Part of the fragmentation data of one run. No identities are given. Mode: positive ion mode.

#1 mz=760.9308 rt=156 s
184.0737 (100) | 341.3066 (8) | 489.7506 (4) | 678.3541 (18) | 701.4244 (19) | 702.4540 (5) | 708.8819 (7) | 730.4090 (27) | 758.1593 (5) | 760.9246 (67)

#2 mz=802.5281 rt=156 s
459.2177 (31) | 477.2299 (9) | 520.2708 (71) | 538.2806 (4) | 741.4708 (29) | 802.5193 (100)

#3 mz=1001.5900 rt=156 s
459.2281 (2) | 520.2866 (2) | 600.2418 (1) | 659.2915 (3) | 719.3118 (3) | 879.4805 (16) | 897.4919 (8) | 922.5347 (2) | 940.5268 (19) | 1001.5859 (100)

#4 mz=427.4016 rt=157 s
59.0620 (46) | 165.0907 (6) | 232.9952 (15) | 307.2278 (8) | 324.3259 (22) | 325.2616 (6) | 367.2852 (10) | 369.3451 (10) | 386.1908 (8) | 427.3986 (100)

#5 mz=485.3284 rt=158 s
305.2330 (100) | 321.2102 (30) | 323.2405 (30) | 342.3072 (33) | 343.3102 (18) | 344.3167 (47) | 365.2542 (39) | 365.2845 (14) | 467.3232 (37) | 485.3282 (78)

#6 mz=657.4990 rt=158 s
327.2279 (80) | 528.1891 (7) | 583.2433 (10) | 584.2563 (29) | 640.3138 (100) | 657.4962 (27)

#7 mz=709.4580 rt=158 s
184.0741 (5) | 232.9822 (6) | 324.9072 (10) | 427.0116 (100) | 445.0244 (15) | 650.3795 (6) | 709.4518 (46)

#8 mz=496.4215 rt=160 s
89.0621 (11) | 133.0863 (16) | 177.1129 (15) | 184.0730 (30) | 283.1731 (52) | 341.3047 (10) | 355.3239 (12) | 443.3369 (17) | 479.3955 (43) | 496.4166 (100)

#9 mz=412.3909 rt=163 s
59.0625 (69) | 100.1126 (34) | 217.0162 (45) | 218.0201 (36) | 232.9830 (16) | 311.1935 (10) | 316.3348 (8) | 353.2631 (36) | 371.2269 (7) | 412.3914 (100)

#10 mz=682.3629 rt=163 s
469.1177 (1) | 525.1802 (3) | 581.2421 (12) | 637.3041 (23) | 682.3632 (100)

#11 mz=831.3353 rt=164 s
116.9679 (5) | 195.0360 (100) | 831.3353 (89)

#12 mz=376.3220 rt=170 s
247.2384 (5) | 248.2499 (5) | 249.2485 (9) | 265.2574 (6) | 266.2580 (11) | 267.2574 (18) | 340.2885 (6) | 341.2979 (52) | 359.3054 (53) | 376.3197 (100)

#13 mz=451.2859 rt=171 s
59.0618 (19) | 251.0493 (6) | 331.2500 (100) | 347.2254 (6) | 349.2586 (7) | 349.2837 (4) | 353.2448 (6) | 391.2189 (8) | 391.2691 (29) | 451.2831 (27)

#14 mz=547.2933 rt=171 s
217.0181 (100) | 238.9990 (42) | 347.2310 (5) | 353.2442 (51) | 353.2649 (16) | 379.2820 (13) | 427.0147 (34) | 429.2291 (7) | 487.0381 (14) | 487.2752 (6)

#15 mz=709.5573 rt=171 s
353.2653 (100) | 379.2816 (77) | 709.5511 (13)

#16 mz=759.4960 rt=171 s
184.0735 (6) | 353.2718 (5) | 403.2825 (100) | 429.2137 (5) | 565.3760 (5) | 639.5406 (5) | 677.4806 (6) | 699.4835 (16) | 741.4708 (6) | 759.5025 (43)

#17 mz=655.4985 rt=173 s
347.2261 (100) | 365.2377 (9) | 582.2464 (11) | 638.3090 (30) | 655.4980 (49)

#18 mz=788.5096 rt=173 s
184.0723 (22) | 395.2468 (4) | 432.2080 (5) | 458.2415 (5) | 726.5062 (5) | 728.4989 (11) | 770.4833 (4) | 770.5080 (11) | 770.5349 (7) | 788.5203 (100)

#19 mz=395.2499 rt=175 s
201.0457 (23) | 321.2093 (10) | 335.2285 (100) | 336.2272 (7) | 353.2375 (13) | 395.2536 (29)

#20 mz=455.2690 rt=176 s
321.2107 (72) | 335.2256 (100) | 339.2191 (10) | 353.2355 (15) | 395.2487 (30) | 455.2691 (44)

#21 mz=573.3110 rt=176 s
195.0369 (5) | 217.0180 (100) | 379.2831 (17) | 573.3118 (22)

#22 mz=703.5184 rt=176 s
184.0720 (13) | 321.2087 (14) | 347.2256 (37) | 395.2459 (2) | 509.3450 (3) | 541.2531 (4) | 643.4783 (4) | 643.5134 (7) | 658.3927 (3) | 703.5162 (100)

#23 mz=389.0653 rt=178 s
116.9682 (32) | 134.9782 (4) | 195.0362 (100) | 371.0535 (19) | 389.0674 (7)

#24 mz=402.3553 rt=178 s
100.1122 (16) | 283.2592 (14) | 289.0704 (9) | 290.0738 (9) | 307.1670 (7) | 342.2494 (35) | 342.2842 (3) | 385.2897 (3) | 385.3147 (16) | 402.3595 (100)

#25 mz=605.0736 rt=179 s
217.0175 (100) | 411.0471 (85) | 605.0733 (11)

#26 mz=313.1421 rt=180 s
65.0387 (5) | 91.0554 (80) | 149.0243 (100) | 205.0864 (19) | 277.2114 (7) | 282.2830 (5)

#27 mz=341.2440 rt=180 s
81.0726 (4) | 152.0618 (13) | 165.0666 (5) | 166.0757 (6) | 167.0772 (4) | 215.0312 (3) | 229.0419 (6) | 259.0739 (7) | 265.0614 (3) | 341.2415 (100)

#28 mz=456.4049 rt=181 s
83.0888 (7) | 100.1126 (100) | 321.2083 (19) | 322.2145 (68) | 335.2307 (16) | 336.2295 (48) | 340.2224 (10) | 354.2422 (9) | 396.2488 (33) | 456.4033 (50)

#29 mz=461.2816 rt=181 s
104.9932 (5) | 327.2396 (8) | 379.2812 (100) | 401.2524 (17) | 426.3310 (8) | 461.2776 (24)

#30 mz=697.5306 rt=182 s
195.0362 (10) | 341.2429 (100) | 379.2881 (16) | 556.4041 (11) | 697.5334 (57)

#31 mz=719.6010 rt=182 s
217.0142 (4) | 357.3120 (6) | 358.2958 (4) | 363.3087 (100) | 719.6044 (22)

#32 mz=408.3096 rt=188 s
81.0200 (17) | 149.0243 (14) | 178.1194 (14) | 206.1522 (12) | 221.1744 (69) | 250.1775 (100) | 266.1721 (47) | 362.3031 (24) | 406.2948 (19) | 408.3065 (92)

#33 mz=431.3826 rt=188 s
116.9672 (23) | 134.9754 (6) | 195.0358 (80) | 209.1832 (6) | 226.1839 (6) | 228.1977 (9) | 237.0828 (100) | 244.1873 (7) | 312.2933 (18) | 373.2403 (46)

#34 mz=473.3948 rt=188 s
59.0682 (10) | 88.0759 (53) | 116.9678 (25) | 152.9887 (8) | 195.0338 (100) | 237.0786 (20) | 279.0935 (59) | 353.2989 (10) | 388.2151 (10) | 473.3909 (87)

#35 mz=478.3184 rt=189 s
100.1118 (47) | 195.0409 (19) | 284.2223 (5) | 284.3235 (16) | 357.2572 (12) | 358.2649 (48) | 371.1099 (12) | 418.1717 (9) | 425.3715 (8) | 478.3146 (100)

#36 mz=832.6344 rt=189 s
184.0726 (35) | 339.2871 (14) | 341.3007 (8) | 655.4944 (12) | 673.5024 (8) | 778.4973 (10) | 796.4885 (11) | 796.5260 (35) | 814.5425 (70) | 832.6339 (100)

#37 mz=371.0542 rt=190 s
59.0627 (19) | 88.9431 (6) | 116.9682 (39) | 195.0359 (73) | 268.9557 (9) | 310.9984 (14) | 329.0111 (18) | 353.0409 (15) | 355.0690 (15) | 371.0538 (100)

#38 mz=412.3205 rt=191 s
100.1111 (16) | 107.0682 (8) | 217.0174 (100) | 218.0222 (81) | 275.2578 (69) | 352.3117 (12) | 395.2063 (8) | 395.2843 (11) | 395.3156 (8) | 412.3219 (49)

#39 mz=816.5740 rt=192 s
184.0736 (20) | 339.2930 (6) | 639.4985 (10) | 657.5125 (18) | 756.4820 (24) | 762.5052 (9) | 780.5331 (24) | 798.5494 (100)

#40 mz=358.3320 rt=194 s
60.0453 (7) | 152.0604 (5) | 228.0870 (6) | 229.0431 (7) | 264.2636 (5) | 282.2782 (23) | 296.3314 (25) | 300.2918 (33) | 341.0946 (100) | 358.3322 (98)

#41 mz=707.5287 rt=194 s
327.2924 (51) | 328.2909 (69) | 345.2997 (100) | 346.3107 (65) | 362.3294 (36) | 363.2868 (32) | 363.3069 (31) | 363.3297 (73) | 373.2410 (97) | 423.2619 (63)

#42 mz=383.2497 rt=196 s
256.2642 (7) | 323.2266 (100) | 341.2380 (20) | 383.2548 (19)

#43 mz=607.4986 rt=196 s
323.2256 (100) | 341.2373 (19) | 607.4953 (62)

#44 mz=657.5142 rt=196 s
323.2168 (20) | 367.2776 (13) | 373.0160 (7) | 373.2426 (100) | 373.2921 (14) | 579.1880 (8) | 640.5087 (7) | 657.5057 (77)

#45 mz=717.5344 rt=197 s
184.0756 (8) | 238.9984 (11) | 373.2414 (79) | 373.2810 (7) | 391.2558 (9) | 433.0276 (18) | 657.5030 (13) | 657.5197 (8) | 682.4857 (9) | 717.5369 (100)

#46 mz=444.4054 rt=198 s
59.0631 (39) | 100.1123 (29) | 309.2042 (9) | 310.2152 (23) | 311.3014 (7) | 323.2261 (32) | 324.2294 (100) | 341.2375 (7) | 342.2425 (24) | 384.2499 (28)

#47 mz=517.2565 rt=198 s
146.8762 (2) | 148.8858 (3) | 232.9825 (31) | 250.9910 (13) | 323.2223 (7) | 387.3037 (4) | 517.2543 (100)

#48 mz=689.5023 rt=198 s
405.2291 (11) | 629.4765 (100) | 647.4908 (7)

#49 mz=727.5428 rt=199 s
309.2100 (14) | 323.2256 (18) | 383.2456 (8) | 443.2694 (19) | 607.4969 (20) | 667.5151 (100) | 727.5403 (6)

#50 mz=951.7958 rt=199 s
323.2248 (5) | 607.4936 (13) | 667.5172 (100) | 891.7712 (10) | 951.7835 (16)

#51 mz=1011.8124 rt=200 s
309.2098 (5) | 653.5069 (6) | 667.5146 (100) | 727.3461 (4) | 727.5434 (12) | 817.5898 (4) | 951.6935 (6) | 951.7741 (5) | 951.8185 (9) | 1011.8036 (73)

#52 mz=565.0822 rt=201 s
195.0366 (26) | 329.0057 (9) | 371.0559 (100) | 435.3043 (5) | 505.3586 (4) | 507.2243 (4)

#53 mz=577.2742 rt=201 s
195.0365 (6) | 217.0185 (7) | 232.9828 (23) | 250.9918 (6) | 517.2544 (100) | 535.2568 (5) | 577.2718 (14)

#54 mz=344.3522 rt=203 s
88.0769 (2) | 215.0267 (3) | 251.0466 (3) | 326.3414 (14) | 327.0791 (39) | 327.1703 (3) | 327.2036 (2) | 344.3522 (100)

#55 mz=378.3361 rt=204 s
100.1182 (11) | 151.0966 (5) | 201.0479 (6) | 256.9644 (5) | 279.0939 (77) | 309.0490 (5) | 343.3116 (10) | 361.2450 (5) | 361.3203 (13) | 378.3348 (100)

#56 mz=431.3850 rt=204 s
116.9687 (22) | 134.9781 (8) | 195.0363 (78) | 228.1907 (6) | 237.0837 (100) | 244.1925 (5) | 349.2408 (12) | 371.2309 (15) | 431.3804 (27)

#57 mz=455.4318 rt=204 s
59.0624 (40) | 335.2595 (5) | 353.2731 (5) | 367.2598 (3) | 395.2981 (4) | 397.3321 (5) | 397.3702 (3) | 397.3876 (5) | 414.2814 (4) | 455.4325 (100)

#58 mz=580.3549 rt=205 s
116.9663 (9) | 184.0727 (7) | 195.0363 (100) | 253.1261 (5) | 489.2326 (6) | 489.2625 (6) | 563.3142 (7) | 580.3604 (36)

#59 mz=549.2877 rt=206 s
195.0340 (8) | 217.0192 (26) | 239.0006 (100) | 349.2400 (15) | 355.2572 (44) | 489.2661 (24) | 549.2891 (67)

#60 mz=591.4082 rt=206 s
116.9678 (10) | 195.0358 (100) | 349.2385 (11) | 397.3731 (7) | 489.2710 (6) | 531.3077 (31) | 533.3434 (8) | 573.4404 (5) | 591.4055 (75)

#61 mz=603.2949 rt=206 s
195.0362 (11) | 232.9830 (10) | 543.2709 (100)

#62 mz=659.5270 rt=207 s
349.2419 (100) | 367.2535 (15) | 659.5283 (77)

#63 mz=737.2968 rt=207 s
324.9069 (8) | 427.0135 (76) | 445.0251 (14) | 737.2994 (100)

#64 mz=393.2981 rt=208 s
59.0632 (8) | 100.1129 (3) | 149.0229 (19) | 150.0250 (5) | 151.0255 (3) | 195.0478 (3) | 217.0188 (6) | 306.9338 (3) | 333.2698 (29) | 393.3017 (100)

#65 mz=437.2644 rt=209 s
59.0629 (36) | 184.0769 (4) | 195.0382 (10) | 243.0909 (7) | 256.9630 (22) | 323.1224 (4) | 355.2568 (79) | 420.3146 (4) | 420.3615 (7) | 437.2611 (100)

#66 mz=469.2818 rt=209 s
349.2421 (100) | 367.2523 (14) | 409.2641 (20)

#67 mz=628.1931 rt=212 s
223.0635 (23) | 266.9977 (24) | 281.0511 (23) | 341.0243 (15) | 355.0697 (100) | 371.1020 (100) | 389.1125 (10) | 429.0889 (16) | 445.1204 (29) | 628.1951 (52)

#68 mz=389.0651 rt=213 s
116.9679 (30) | 134.9786 (4) | 149.0228 (5) | 195.0359 (100) | 371.0535 (21) | 389.0667 (6)

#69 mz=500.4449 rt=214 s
100.1120 (74) | 217.0163 (100) | 346.9455 (29) | 374.9823 (14) | 398.3164 (11) | 465.3307 (11) | 465.3673 (8) | 465.3825 (11) | 483.4262 (12) | 500.4427 (96)

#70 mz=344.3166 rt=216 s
152.0629 (7) | 215.0252 (7) | 228.0954 (5) | 251.0473 (7) | 284.2989 (7) | 327.0776 (100) | 327.2036 (12) | 344.3160 (57)

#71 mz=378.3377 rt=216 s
100.1142 (6) | 201.0456 (16) | 256.9648 (12) | 257.9727 (11) | 274.9777 (4) | 279.0932 (100) | 297.0169 (6) | 343.3105 (16) | 361.3134 (10) | 378.3353 (73)

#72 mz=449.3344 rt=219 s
59.0623 (100) | 107.0211 (6) | 116.9698 (17) | 184.0749 (7) | 195.0364 (21) | 255.0069 (12) | 390.2365 (14) | 431.0177 (22) | 431.3972 (5) | 449.3346 (89)

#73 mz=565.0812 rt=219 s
195.0366 (31) | 310.9977 (5) | 329.0063 (10) | 353.0438 (5) | 371.0538 (100) | 565.0822 (7)

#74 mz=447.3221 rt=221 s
59.0620 (57) | 116.9668 (15) | 195.0360 (100) | 253.0900 (65) | 371.0546 (21) | 387.2525 (6) | 389.0733 (8) | 447.3188 (30)

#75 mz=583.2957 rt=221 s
116.9672 (10) | 195.0360 (100) | 371.0534 (49) | 389.0668 (23) | 565.0817 (10) | 583.3003 (5)

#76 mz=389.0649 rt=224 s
116.9680 (30) | 149.0235 (7) | 195.0360 (100) | 371.0553 (19) | 389.0648 (6)

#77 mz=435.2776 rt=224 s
59.0626 (15) | 314.9906 (5) | 375.0114 (4) | 375.2579 (100)

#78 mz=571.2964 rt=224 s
116.9675 (9) | 195.0363 (100) | 562.9202 (8) | 571.2977 (17)

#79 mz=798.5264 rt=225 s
339.2877 (9) | 411.0464 (11) | 489.3549 (27) | 612.3707 (10) | 621.4881 (22) | 630.3774 (33) | 639.4926 (11) | 762.5115 (36) | 780.5228 (68) | 798.5278 (100)

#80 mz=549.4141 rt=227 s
128.9517 (6) | 133.0896 (17) | 195.0372 (13) | 237.0829 (10) | 317.1073 (8) | 386.3422 (9) | 427.0095 (9) | 532.3837 (5) | 540.8990 (27) | 549.4078 (100)

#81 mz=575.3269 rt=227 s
195.0362 (7) | 217.0179 (100) | 381.2977 (5)

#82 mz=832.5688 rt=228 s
184.0724 (9) | 341.3034 (1) | 478.3284 (12) | 655.4857 (1) | 673.4974 (2) | 796.4910 (1) | 796.5389 (3) | 814.5497 (11) | 829.8566 (1) | 832.5640 (100)

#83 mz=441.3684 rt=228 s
195.0360 (4) | 321.2117 (65) | 322.2037 (4) | 339.2243 (10) | 381.2366 (10) | 381.2757 (28) | 383.3079 (21) | 423.3641 (21) | 441.3632 (100)

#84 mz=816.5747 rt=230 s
184.0726 (38) | 339.2896 (6) | 639.4954 (17) | 657.5084 (20) | 675.5131 (13) | 780.5214 (34) | 798.5468 (100)

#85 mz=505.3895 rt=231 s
133.0842 (7) | 177.1129 (15) | 195.0300 (5) | 195.0431 (7) | 265.1663 (4) | 362.2139 (4) | 445.2555 (7) | 459.2822 (4) | 496.8766 (54) | 505.3909 (100)

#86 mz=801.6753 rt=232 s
184.0740 (40) | 185.0768 (8) | 401.3410 (95) | 466.3527 (7) | 607.4600 (7) | 616.4939 (8) | 642.5167 (11) | 660.5112 (10) | 765.5110 (16) | 783.5309 (100)

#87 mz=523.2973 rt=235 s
91.0568 (10) | 117.0703 (82) | 184.0746 (27) | 193.1025 (14) | 221.1305 (25) | 315.0264 (10) | 329.3217 (17) | 382.3663 (26) | 401.2266 (12) | 523.3015 (100)

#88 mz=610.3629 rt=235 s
88.0769 (40) | 266.9968 (12) | 311.2936 (10) | 355.0722 (63) | 415.1995 (11) | 416.2213 (16) | 575.4279 (11) | 577.1389 (11) | 593.3599 (14) | 610.3677 (100)

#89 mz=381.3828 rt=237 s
161.1354 (7) | 172.9411 (8) | 195.0336 (7) | 238.9975 (9) | 260.9546 (15) | 261.0327 (7) | 321.0076 (10) | 321.2101 (85) | 336.3238 (20) | 381.3848 (100)

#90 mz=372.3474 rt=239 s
59.0623 (2) | 116.9667 (3) | 129.0908 (16) | 195.0362 (3) | 196.0417 (3) | 270.2789 (24) | 273.0160 (2) | 327.0792 (2) | 355.1095 (13) | 372.3470 (100)

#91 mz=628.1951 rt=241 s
223.0625 (19) | 267.0019 (19) | 281.0529 (18) | 341.0179 (14) | 355.0701 (77) | 371.0995 (100) | 429.0847 (12) | 445.1200 (25) | 593.1636 (9) | 628.1931 (34)

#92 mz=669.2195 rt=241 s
59.0622 (25) | 195.0360 (4) | 279.0886 (9) | 441.9822 (2) | 548.9664 (1) | 565.3110 (11) | 609.2862 (6) | 669.2242 (100)

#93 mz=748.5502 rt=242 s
184.0730 (23) | 413.2630 (3) | 589.4857 (2) | 730.5354 (27) | 748.5482 (100)

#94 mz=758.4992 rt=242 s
184.0729 (36) | 339.2874 (9) | 581.4518 (11) | 599.4635 (37) | 617.4930 (5) | 722.4694 (12) | 740.5067 (100)

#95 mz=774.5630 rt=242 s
184.0738 (17) | 615.4979 (8) | 633.5109 (2) | 756.5499 (28) | 774.5585 (100)

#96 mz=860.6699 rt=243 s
184.0734 (41) | 657.5347 (4) | 670.4501 (4) | 675.5190 (5) | 824.5598 (8) | 824.5895 (7) | 842.5867 (100) | 843.6338 (6) | 843.6588 (6) | 857.8671 (5)

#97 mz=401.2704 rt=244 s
59.0698 (2) | 175.1166 (2) | 257.2220 (1) | 289.0671 (3) | 296.9531 (2) | 341.1007 (7) | 365.3190 (5) | 383.3232 (8) | 383.3400 (3) | 401.2717 (100)

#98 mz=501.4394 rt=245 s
59.0622 (36) | 111.0921 (100) | 375.9620 (6) | 381.2478 (4) | 413.2657 (7) | 441.3112 (5) | 441.3340 (15) | 466.2909 (5) | 501.4441 (68)

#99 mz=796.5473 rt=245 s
184.0732 (15) | 613.4794 (2) | 637.4772 (6) | 655.4880 (6) | 737.4832 (5) | 778.5345 (48) | 796.5391 (100)

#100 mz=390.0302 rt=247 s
116.9697 (43) | 117.9712 (41) | 149.0187 (16) | 149.0292 (14) | 152.9896 (11) | 195.0363 (100) | 196.0366 (87) | 355.3183 (45) | 372.0597 (43) | 373.3187 (9)

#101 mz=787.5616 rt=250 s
173.0413 (4) | 184.0725 (10) | 285.1664 (10) | 397.2924 (100) | 415.3038 (13) | 769.5524 (5)

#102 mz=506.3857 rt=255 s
115.0770 (8) | 116.1080 (81) | 311.3005 (14) | 377.2560 (10) | 447.3972 (27) | 471.3435 (11) | 506.3831 (100)

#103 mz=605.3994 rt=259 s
217.0177 (15) | 232.9806 (1) | 411.0464 (12) | 475.3331 (1) | 545.2854 (5) | 587.3826 (1) | 603.4509 (1) | 605.3939 (100)

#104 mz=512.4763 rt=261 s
170.1538 (5) | 225.2319 (8) | 226.2171 (20) | 243.2427 (8) | 254.2479 (6) | 282.2801 (10) | 327.2006 (7) | 351.2599 (15) | 425.4100 (100) | 512.4780 (28)

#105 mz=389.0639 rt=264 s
116.9682 (31) | 134.9788 (4) | 195.0361 (100) | 371.0547 (20) | 389.0648 (6)

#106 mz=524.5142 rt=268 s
100.1126 (7) | 169.1721 (11) | 170.1535 (19) | 187.1808 (8) | 281.2948 (14) | 282.2744 (15) | 282.2870 (16) | 299.3002 (15) | 425.4109 (100) | 524.5081 (61)

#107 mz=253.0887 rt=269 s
59.0630 (45) | 116.9682 (82) | 134.9790 (5) | 195.0364 (100) | 253.0899 (10)

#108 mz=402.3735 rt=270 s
100.1153 (13) | 255.2070 (11) | 366.3813 (9) | 367.2895 (17) | 367.3430 (100) | 384.3642 (18) | 385.3028 (22) | 385.3281 (50) | 385.3543 (61) | 385.6768 (18)

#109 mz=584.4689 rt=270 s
195.0363 (100) | 196.0398 (46) | 371.0505 (38) | 371.0730 (14) | 371.2294 (23) | 372.0578 (72) | 390.0666 (24) | 441.3262 (35) | 566.0826 (13) | 567.4574 (23)

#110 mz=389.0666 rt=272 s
116.9678 (28) | 134.9784 (5) | 195.0356 (100) | 371.0537 (21) | 389.0634 (6)

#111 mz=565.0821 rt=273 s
116.9684 (4) | 195.0355 (28) | 270.2781 (4) | 310.9968 (8) | 329.0022 (13) | 353.0446 (4) | 371.0531 (100) | 565.0776 (9)

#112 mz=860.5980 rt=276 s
184.0736 (6) | 361.2733 (37) | 385.2747 (40) | 506.3606 (6) | 671.5073 (2) | 824.5897 (2) | 825.5060 (4) | 842.5858 (7) | 843.5161 (16) | 860.5952 (100)

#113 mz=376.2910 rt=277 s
121.1196 (2) | 123.1162 (3) | 256.9650 (33) | 267.2676 (5) | 274.9734 (2) | 304.2039 (4) | 315.9875 (6) | 341.3026 (16) | 374.2642 (4) | 376.2964 (100)

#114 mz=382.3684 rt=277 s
55.0566 (3) | 109.0993 (3) | 149.0207 (5) | 195.0484 (3) | 260.3097 (3) | 340.3318 (3) | 364.3023 (9) | 365.2340 (5) | 365.3298 (7) | 382.3648 (100)

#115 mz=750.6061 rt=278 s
184.0731 (48) | 185.0764 (8) | 413.2681 (100) | 609.4883 (8) | 732.5388 (17)

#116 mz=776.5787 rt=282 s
184.0737 (23) | 617.5156 (2) | 758.5679 (36) | 776.5794 (100)

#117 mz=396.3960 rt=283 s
59.0627 (100) | 149.0239 (14) | 379.2113 (7) | 396.3941 (31)

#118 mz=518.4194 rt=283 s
100.1141 (42) | 184.0679 (4) | 305.1320 (12) | 360.3300 (9) | 361.1918 (33) | 397.8476 (4) | 417.2544 (25) | 473.3185 (48) | 483.3688 (4) | 518.4229 (100)

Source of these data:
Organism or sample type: Homo sapiens
Strain: Huh-7
Material: cultured liver cells
Method: positive mode QTOF
Data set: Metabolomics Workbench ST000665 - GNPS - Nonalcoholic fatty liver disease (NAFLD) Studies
